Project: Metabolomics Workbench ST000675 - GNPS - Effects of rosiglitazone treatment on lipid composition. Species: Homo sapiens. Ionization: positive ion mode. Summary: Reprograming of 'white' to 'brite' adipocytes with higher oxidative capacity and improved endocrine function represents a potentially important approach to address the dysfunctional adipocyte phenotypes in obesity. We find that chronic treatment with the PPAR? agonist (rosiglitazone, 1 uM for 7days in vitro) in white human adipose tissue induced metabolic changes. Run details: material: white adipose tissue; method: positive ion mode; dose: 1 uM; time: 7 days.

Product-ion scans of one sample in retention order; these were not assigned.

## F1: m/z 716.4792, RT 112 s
strong (>30%): 707.9583 716.4714
medium (5-30%): 89.0595 309.2884 532.3390 699.4456
weak (<5%): 104.1090 617.1586

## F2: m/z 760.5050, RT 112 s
strong (>30%): 309.2785 751.9920 760.5043
medium (5-30%): 133.0872 463.2688 532.3350 533.3278
weak (<5%): 283.1830 533.3457 752.0197

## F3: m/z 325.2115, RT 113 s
strong (>30%): 220.0921 325.2121
medium (5-30%): 184.0686 191.0789 192.0873 221.0987 247.1081 265.1060 281.1305 308.2579
weak (<5%): 88.1175 180.1782 203.0822 280.1014

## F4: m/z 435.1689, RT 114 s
strong (>30%): 183.0355 229.0032 435.1673
medium (5-30%): 159.0222 165.0324
weak (<5%): 147.0179

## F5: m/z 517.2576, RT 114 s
strong (>30%): 517.2583
medium (5-30%): 161.0246

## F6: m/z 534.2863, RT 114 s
strong (>30%): 119.0883 475.2664 475.2820 517.2492 517.2685
medium (5-30%): 329.3025 397.2122 475.2385

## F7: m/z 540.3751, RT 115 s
strong (>30%): 309.2804 523.3431 531.8558 540.3805
medium (5-30%): 195.1171 265.2515 480.2036
weak (<5%): 129.0530 133.0812 436.1859 523.3217

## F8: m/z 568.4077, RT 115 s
strong (>30%): 510.3561
medium (5-30%): 184.0724 492.3454 568.4097
weak (<5%): 104.1080 327.2880

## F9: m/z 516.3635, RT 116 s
strong (>30%): 457.2894 516.3593
medium (5-30%): 104.1098 413.2549
weak (<5%): 327.2744 327.2922

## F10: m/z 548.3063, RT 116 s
strong (>30%): 119.0858 531.2740 548.3117
medium (5-30%): 263.1272 397.1989 447.1950 489.2378 503.2574
weak (<5%): 119.1128 133.0648 307.1171 397.1852 411.1902 489.2654

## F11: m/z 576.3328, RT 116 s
strong (>30%): 531.2718 576.3300
medium (5-30%): 119.0871 263.1326 397.2007 411.2031 531.2987
weak (<5%): 88.1101 133.0611 207.0998 307.1047 307.1295 411.1785 516.1727

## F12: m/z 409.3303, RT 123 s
strong (>30%): 409.3336
medium (5-30%): 117.0726 147.1196 165.0943 279.1957 308.1953 349.1133 364.3188 391.3296 392.3291
weak (<5%): 57.0743 71.0921 247.1676 305.9731
